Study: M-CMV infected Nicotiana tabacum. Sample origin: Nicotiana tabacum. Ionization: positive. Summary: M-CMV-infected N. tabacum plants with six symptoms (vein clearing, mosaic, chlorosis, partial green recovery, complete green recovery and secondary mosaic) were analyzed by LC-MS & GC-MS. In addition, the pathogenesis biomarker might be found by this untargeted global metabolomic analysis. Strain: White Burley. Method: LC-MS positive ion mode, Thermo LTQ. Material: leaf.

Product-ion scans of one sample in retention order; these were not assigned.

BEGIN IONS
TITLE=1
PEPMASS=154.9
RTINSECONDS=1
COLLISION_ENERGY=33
136.8 100
135.8 52
108.9 14
110.0 11
155.1 9
122.8 5
137.9 5
94.9 4
126.0 3
127.1 3
121.9 3
111.9 2
108.0 2
112.9 2
END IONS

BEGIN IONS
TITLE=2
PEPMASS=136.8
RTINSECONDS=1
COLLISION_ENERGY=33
118.7 100
136.8 3
END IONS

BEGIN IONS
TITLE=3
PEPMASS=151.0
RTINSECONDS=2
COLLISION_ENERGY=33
132.8 100
123.0 49
151.0 23
132.0 20
122.1 10
124.1 4
106.9 4
131.2 4
109.0 2
END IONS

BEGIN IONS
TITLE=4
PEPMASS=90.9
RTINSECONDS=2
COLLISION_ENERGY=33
90.9 100
72.9 11
74.0 3
61.9 3
END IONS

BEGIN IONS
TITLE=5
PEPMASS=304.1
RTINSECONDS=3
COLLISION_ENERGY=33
286.9 100
199.1 17
END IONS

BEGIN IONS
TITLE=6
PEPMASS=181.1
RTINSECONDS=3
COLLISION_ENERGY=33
134.0 100
132.9 61
163.1 31
135.0 29
162.1 7
164.1 4
148.9 3
END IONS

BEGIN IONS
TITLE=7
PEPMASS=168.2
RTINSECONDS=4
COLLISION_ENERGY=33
149.9 100
151.1 97
148.9 28
121.0 23
140.0 22
122.0 21
138.9 15
123.1 9
141.1 7
134.9 6
167.9 5
84.9 4
124.9 4
109.0 4
132.8 3
152.1 3
111.0 3
130.7 3
131.9 3
107.0 3
120.4 2
END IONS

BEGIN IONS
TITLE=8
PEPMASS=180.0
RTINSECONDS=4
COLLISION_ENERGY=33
163.0 100
132.9 79
133.9 78
162.1 27
134.9 24
160.9 15
147.0 11
131.9 11
151.0 9
123.1 5
152.1 3
180.1 3
136.0 2
END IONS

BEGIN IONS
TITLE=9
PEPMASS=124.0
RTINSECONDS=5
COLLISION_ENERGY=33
106.9 100
123.9 53
67.9 8
106.0 4
94.8 3
56.9 2
END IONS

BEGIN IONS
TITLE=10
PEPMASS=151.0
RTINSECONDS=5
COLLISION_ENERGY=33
123.0 100
132.8 51
131.9 39
151.0 33
122.1 16
124.1 11
107.0 5
131.2 4
88.9 4
109.0 4
104.9 3
134.0 2
104.0 2
END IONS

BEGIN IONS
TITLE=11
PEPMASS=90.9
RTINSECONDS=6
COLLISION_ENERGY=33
90.9 100
72.9 12
73.9 4
END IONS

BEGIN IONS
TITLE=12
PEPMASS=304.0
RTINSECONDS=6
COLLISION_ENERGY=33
287.0 100
199.2 22
286.3 20
111.1 3
END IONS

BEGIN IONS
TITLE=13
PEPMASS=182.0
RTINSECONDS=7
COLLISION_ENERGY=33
134.0 100
133.0 50
135.1 42
163.9 30
163.2 7
136.1 5
165.0 3
161.9 2
END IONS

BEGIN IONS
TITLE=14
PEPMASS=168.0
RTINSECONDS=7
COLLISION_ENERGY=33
150.0 100
149.2 64
151.1 59
120.9 38
140.1 21
122.0 16
135.0 13
139.1 11
123.0 8
131.8 6
168.1 5
85.0 3
107.0 3
83.9 3
109.0 3
130.8 3
148.4 3
136.1 3
138.0 2
END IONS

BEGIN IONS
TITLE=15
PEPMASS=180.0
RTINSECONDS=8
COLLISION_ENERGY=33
163.0 100
133.1 69
134.0 60
162.0 23
135.1 17
161.0 14
132.1 13
150.8 11
146.8 6
152.0 4
123.0 4
180.1 3
END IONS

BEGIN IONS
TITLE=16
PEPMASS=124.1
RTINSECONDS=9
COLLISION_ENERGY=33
107.0 100
124.0 60
67.9 8
106.0 5
95.0 2
END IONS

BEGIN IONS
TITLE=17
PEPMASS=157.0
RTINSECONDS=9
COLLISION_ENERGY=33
139.0 100
138.2 34
83.9 13
157.0 10
111.0 8
97.0 8
129.0 7
121.0 5
113.9 5
82.9 5
128.0 5
140.0 5
125.0 5
142.1 5
110.0 4
114.9 3
141.1 2
81.0 2
112.9 2
73.8 2
END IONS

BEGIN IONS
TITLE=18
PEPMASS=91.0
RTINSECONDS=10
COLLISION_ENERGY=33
90.8 100
73.0 13
74.0 5
END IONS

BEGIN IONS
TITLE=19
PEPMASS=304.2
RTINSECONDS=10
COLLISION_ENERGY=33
286.8 100
199.0 14
END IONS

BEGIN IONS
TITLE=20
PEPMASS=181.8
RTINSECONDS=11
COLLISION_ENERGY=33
134.0 100
133.0 47
134.9 41
163.8 19
162.9 6
135.9 5
162.0 4
148.9 2
END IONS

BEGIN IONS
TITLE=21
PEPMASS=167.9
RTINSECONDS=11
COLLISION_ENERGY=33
149.8 100
151.0 51
148.8 41
120.8 32
140.0 18
121.9 15
139.0 13
134.9 12
123.0 10
168.0 5
132.0 3
125.1 3
130.1 3
110.9 3
131.0 2
108.9 2
END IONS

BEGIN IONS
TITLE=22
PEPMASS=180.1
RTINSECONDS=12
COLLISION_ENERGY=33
163.0 100
134.0 93
133.0 80
135.1 22
161.9 18
160.9 15
132.1 9
150.9 7
146.8 6
123.0 5
180.1 4
152.0 4
END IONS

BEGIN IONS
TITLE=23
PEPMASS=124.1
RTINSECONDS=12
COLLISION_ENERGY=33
107.0 100
123.9 50
67.9 7
106.1 4
94.9 2
END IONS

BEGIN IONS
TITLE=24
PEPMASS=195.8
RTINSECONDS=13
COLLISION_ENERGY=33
162.9 100
178.0 65
164.0 49
177.1 47
179.2 23
148.9 8
167.1 8
151.0 7
134.0 7
149.9 6
139.1 5
132.9 5
135.1 5
167.9 4
138.0 4
88.8 4
136.1 4
152.0 3
153.1 3
181.0 2
160.9 2
160.2 2
END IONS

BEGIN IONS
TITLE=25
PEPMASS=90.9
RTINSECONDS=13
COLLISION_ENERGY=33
90.9 100
72.9 10
61.9 4
74.0 3
END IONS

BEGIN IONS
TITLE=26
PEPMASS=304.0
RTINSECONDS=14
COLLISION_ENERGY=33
286.9 100
199.2 19
286.1 14
END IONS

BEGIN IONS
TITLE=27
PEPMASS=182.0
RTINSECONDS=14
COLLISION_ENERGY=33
134.0 100
133.0 46
135.1 38
164.0 26
163.2 7
136.1 6
165.0 3
161.9 3
160.9 2
END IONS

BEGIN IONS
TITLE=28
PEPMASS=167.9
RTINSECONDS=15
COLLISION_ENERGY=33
149.9 100
151.0 55
149.1 48
121.0 35
140.0 21
138.9 16
122.0 13
123.2 9
134.9 7
131.8 4
168.0 4
84.9 3
124.9 3
84.0 2
130.8 2
107.0 2
123.9 2
108.9 2
END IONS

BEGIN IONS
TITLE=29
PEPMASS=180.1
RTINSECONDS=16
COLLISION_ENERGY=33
163.0 100
134.1 95
133.0 75
135.0 24
161.9 22
161.0 13
132.1 10
146.9 5
123.0 5
150.9 5
152.0 3
180.0 3
END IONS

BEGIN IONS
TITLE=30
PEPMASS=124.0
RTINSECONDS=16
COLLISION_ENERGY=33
107.0 100
123.9 50
67.9 8
106.0 3
95.0 3
79.0 2
END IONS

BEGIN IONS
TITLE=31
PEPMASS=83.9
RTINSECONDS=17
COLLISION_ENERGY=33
83.9 100
83.0 9
END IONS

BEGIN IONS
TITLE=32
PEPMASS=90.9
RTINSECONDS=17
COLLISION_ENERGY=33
91.0 100
72.9 11
61.8 6
73.9 4
END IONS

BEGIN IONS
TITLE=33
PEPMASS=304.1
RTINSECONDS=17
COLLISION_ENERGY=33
286.9 100
199.1 20
286.2 12
111.0 2
285.1 2
END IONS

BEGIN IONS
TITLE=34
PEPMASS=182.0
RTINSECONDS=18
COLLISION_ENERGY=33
134.0 100
133.0 47
135.0 39
163.9 26
163.1 8
136.1 7
165.0 4
162.0 3
160.8 2
END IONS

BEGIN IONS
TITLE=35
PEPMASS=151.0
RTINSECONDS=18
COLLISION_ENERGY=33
122.9 100
131.9 46
132.9 38
150.9 29
122.0 13
124.0 12
107.0 6
131.2 5
109.0 4
89.0 4
134.1 3
104.9 2
END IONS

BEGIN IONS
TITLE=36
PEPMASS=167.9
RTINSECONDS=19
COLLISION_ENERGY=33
149.8 100
151.0 64
148.9 38
121.0 34
139.9 19
121.9 15
139.0 13
134.9 7
123.0 7
167.9 5
131.0 4
84.0 4
130.2 3
120.4 3
106.9 3
85.0 2
125.0 2
132.0 2
END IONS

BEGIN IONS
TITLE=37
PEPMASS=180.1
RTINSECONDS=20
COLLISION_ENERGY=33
163.0 100
134.1 77
133.0 68
135.1 17
162.0 17
161.1 15
132.1 9
151.0 8
146.9 5
122.9 4
152.0 4
180.0 3
END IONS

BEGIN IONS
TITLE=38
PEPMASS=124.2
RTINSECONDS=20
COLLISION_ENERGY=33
106.9 100
124.0 47
67.9 7
106.1 3
94.9 2
END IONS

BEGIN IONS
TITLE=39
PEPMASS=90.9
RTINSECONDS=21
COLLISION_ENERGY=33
90.8 100
72.9 9
62.0 5
72.3 4
END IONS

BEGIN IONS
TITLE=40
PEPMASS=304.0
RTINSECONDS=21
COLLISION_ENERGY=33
286.9 100
199.1 19
285.7 8
111.0 2
END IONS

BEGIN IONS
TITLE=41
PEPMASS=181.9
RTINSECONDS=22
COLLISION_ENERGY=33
134.0 100
133.0 47
135.0 41
164.0 19
163.0 6
136.0 5
162.0 4
165.0 2
END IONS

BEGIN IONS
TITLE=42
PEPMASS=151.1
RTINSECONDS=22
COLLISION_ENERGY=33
122.9 100
131.9 48
132.9 44
151.0 27
124.0 18
122.1 15
107.1 6
134.0 5
89.0 5
149.4 4
109.1 4
131.1 4
105.0 3
END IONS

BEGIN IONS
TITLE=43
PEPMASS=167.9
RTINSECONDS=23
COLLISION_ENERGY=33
150.0 100
151.0 65
121.0 31
149.0 30
140.1 21
122.2 14
138.9 12
134.9 5
123.0 5
131.9 4
135.9 4
107.0 4
83.9 3
168.0 3
148.1 3
125.2 3
131.1 2
85.0 2
124.1 2
133.0 2
END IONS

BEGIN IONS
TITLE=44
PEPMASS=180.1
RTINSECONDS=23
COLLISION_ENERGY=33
134.1 100
163.0 98
133.0 68
135.0 22
162.1 18
132.2 11
161.0 11
150.9 5
180.0 3
146.7 3
123.0 3
152.1 2
END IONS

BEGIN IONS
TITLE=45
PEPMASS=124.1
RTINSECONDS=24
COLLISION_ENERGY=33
107.0 100
123.9 45
67.9 8
106.0 3
95.0 3
END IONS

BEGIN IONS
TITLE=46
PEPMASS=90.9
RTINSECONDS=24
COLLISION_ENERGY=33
90.9 100
72.7 13
61.8 3
73.9 3
END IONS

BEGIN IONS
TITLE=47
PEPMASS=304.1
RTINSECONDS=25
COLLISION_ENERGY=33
286.8 100
199.2 19
286.1 13
285.3 2
END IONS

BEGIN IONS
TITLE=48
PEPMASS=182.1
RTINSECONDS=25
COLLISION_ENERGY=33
134.0 100
133.0 47
135.0 38
163.9 22
163.2 8
136.0 5
162.0 3
165.1 3
END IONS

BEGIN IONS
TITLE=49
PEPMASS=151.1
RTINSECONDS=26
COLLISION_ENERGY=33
123.0 100
131.9 43
133.0 39
151.0 34
124.0 17
121.9 12
131.2 6
109.0 5
106.9 5
89.0 4
133.9 4
105.1 2
END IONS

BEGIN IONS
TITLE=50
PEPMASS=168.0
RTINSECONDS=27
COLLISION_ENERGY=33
149.9 100
151.1 49
148.9 30
121.1 20
140.0 17
122.0 15
138.9 12
123.1 7
131.8 4
134.8 4
168.0 3
84.9 2
120.5 2
131.1 2
END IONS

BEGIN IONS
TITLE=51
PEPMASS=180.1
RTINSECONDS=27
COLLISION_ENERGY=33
163.0 100
133.9 73
132.9 68
135.0 19
161.9 17
160.9 12
131.9 8
146.8 6
151.1 5
180.1 4
123.0 3
152.1 2
END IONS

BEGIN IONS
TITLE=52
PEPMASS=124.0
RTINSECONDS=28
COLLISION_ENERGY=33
106.9 100
124.0 53
67.8 7
106.1 7
94.9 3
END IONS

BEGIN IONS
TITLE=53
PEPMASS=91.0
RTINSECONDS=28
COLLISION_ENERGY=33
90.8 100
72.9 12
61.9 3
73.9 3
END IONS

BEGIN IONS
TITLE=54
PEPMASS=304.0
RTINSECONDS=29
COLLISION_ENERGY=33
286.7 100
199.3 13
198.6 2
285.2 2
END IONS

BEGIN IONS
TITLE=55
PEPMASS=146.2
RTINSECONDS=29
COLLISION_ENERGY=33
129.0 100
71.9 45
74.9 24
112.0 12
127.0 8
146.1 5
128.1 4
57.9 3
END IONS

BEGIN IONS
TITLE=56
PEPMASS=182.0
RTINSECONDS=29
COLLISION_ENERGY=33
134.1 100
133.1 53
135.1 42
164.0 21
163.2 8
136.0 4
165.1 3
162.1 3
END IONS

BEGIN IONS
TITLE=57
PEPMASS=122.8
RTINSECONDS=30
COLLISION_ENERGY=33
104.8 100
122.9 44
104.0 5
END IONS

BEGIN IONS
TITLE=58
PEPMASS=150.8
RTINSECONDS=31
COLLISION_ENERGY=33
132.8 100
150.9 8
123.0 4
END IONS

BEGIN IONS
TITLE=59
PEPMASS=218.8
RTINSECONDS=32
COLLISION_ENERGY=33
200.8 100
218.8 51
END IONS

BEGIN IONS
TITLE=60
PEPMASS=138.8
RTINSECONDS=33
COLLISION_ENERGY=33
120.9 100
139.0 76
92.9 48
119.8 33
129.4 33
111.0 20
94.8 14
68.9 14
94.0 14
110.1 12
82.8 11
108.9 10
126.8 10
97.0 9
98.9 5
122.1 5
130.0 5
100.9 4
127.9 4
130.8 2
END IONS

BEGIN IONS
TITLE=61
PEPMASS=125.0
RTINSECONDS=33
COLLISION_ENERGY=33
106.9 100
125.0 31
106.0 22
80.9 3
67.8 3
81.8 3
END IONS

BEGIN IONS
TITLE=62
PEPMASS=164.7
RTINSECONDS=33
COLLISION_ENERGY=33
147.0 100
132.9 40
131.8 21
164.8 15
146.0 14
107.0 10
130.7 9
105.9 6
118.0 4
133.9 4
136.8 3
121.0 3
123.1 3
119.0 3
135.9 2
149.8 2
END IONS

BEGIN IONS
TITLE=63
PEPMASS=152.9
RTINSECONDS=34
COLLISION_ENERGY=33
133.8 100
134.8 84
152.9 8
124.0 6
136.0 3
125.0 2
143.7 2
END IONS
